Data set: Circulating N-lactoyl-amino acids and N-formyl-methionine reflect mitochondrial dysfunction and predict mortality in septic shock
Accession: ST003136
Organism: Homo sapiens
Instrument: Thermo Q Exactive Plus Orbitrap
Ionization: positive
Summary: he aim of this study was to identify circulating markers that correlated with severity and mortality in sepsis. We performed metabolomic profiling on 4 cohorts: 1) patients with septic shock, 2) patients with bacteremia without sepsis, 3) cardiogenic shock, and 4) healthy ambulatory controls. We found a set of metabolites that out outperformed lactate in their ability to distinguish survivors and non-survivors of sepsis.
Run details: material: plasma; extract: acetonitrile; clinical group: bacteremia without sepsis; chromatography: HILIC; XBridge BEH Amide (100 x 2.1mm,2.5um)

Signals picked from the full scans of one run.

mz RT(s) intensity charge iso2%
167.107 87 3.5e6 - -
93.070 87 1.7e6 - -
346.122 88 1.4e8 1 4
198.058 88 2.3e7 1 4
585.270 88 5.6e6 - -
581.239 88 3.0e6 1 -
151.099 88 2.3e6 - -
81.070 88 2.2e6 - -
368.104 88 1.6e6 - -
832.584 89 4.4e6 1 -
818.605 89 2.8e6 1 -
808.584 90 3.0e7 1 -
806.569 90 2.7e7 1 -
794.605 90 1.8e7 1 -
766.574 90 8.9e6 1 -
834.600 90 7.2e6 1 -
792.589 90 5.2e6 1 -
836.614 90 3.8e6 1 -
820.620 90 3.1e6 1 -
822.635 90 2.1e6 1 -
90.065 90 1.7e6 - -
782.569 91 1.1e8 1 -
784.584 91 1.1e8 1 -
810.600 91 3.7e7 1 -
768.589 91 1.6e7 1 -
780.553 91 1.2e7 1 -
153.127 91 9.4e6 1 -
135.117 91 6.6e6 1 -
86.950 91 6.1e6 - -
374.151 91 5.1e6 1 -
87.062 91 2.7e6 - -
107.086 91 2.6e6 1 -
189.148 91 1.8e6 1 -
758.570 93 2.6e8 1 -
786.600 93 8.1e7 1 16
84.284 93 1.5e7 - -
756.554 93 1.4e7 1 -
84.395 93 6.9e6 1 -
744.589 93 4.9e6 1 -
742.574 93 4.6e6 1 -
84.282 93 2.8e6 - -
772.584 93 2.7e6 1 -
732.553 94 2.0e7 1 -
730.538 94 3.0e6 1 -
84.508 95 3.5e6 - -
746.604 95 2.6e6 1 11
744.553 95 2.2e6 1 -
171.138 95 1.6e6 - -
84.619 95 1.6e6 1 -
195.088 96 1.9e7 1 -
244.191 96 1.0e7 1 -
734.568 96 7.2e6 1 12
146.063 96 4.7e6 - -
789.616 96 3.7e6 1 -
706.538 96 3.5e6 1 11
332.140 96 2.8e6 1 -
184.073 96 2.2e6 1 -
214.090 97 4.0e7 1 4
703.574 97 2.5e7 1 11
403.361 97 1.6e7 1 -
701.559 97 1.3e7 1 -
362.117 97 8.5e6 1 1
151.099 97 8.2e6 1 -
675.543 97 5.9e6 1 -
325.171 97 5.2e6 1 -
400.342 97 5.1e6 1 -
114.091 97 4.2e6 1 -
811.666 97 2.7e6 1 -
729.590 97 2.3e6 1 -
427.361 97 1.8e6 - -
398.326 97 1.7e6 1 -
689.559 97 1.6e6 1 -
381.367 98 2.0e7 1 3
517.330 98 1.4e7 1 -
464.283 98 9.9e6 1 3
500.304 98 5.3e6 1 3
482.293 98 4.9e6 1 -
226.180 100 4.5e6 1 -
480.345 100 2.7e6 1 -
370.295 100 2.2e6 1 -
524.371 101 6.6e7 1 5
546.355 101 7.0e6 1 -
583.255 101 5.6e6 1 8
299.139 101 5.0e6 1 -
568.339 101 2.1e6 1 -
522.355 102 8.2e7 1 -
544.339 102 1.5e7 1 -
510.355 102 2.6e6 1 -
496.340 103 2.4e8 1 5
520.340 103 1.1e8 1 -
518.322 103 3.2e6 - -
508.376 103 2.0e6 1 -
344.279 103 1.6e6 - -
342.264 104 1.8e6 1 -
494.324 105 1.3e7 1 -
482.360 105 3.1e6 1 4
480.309 105 3.0e6 1 -
482.324 105 2.5e6 1 4
184.060 107 8.0e6 1 -
478.293 107 4.4e6 1 -
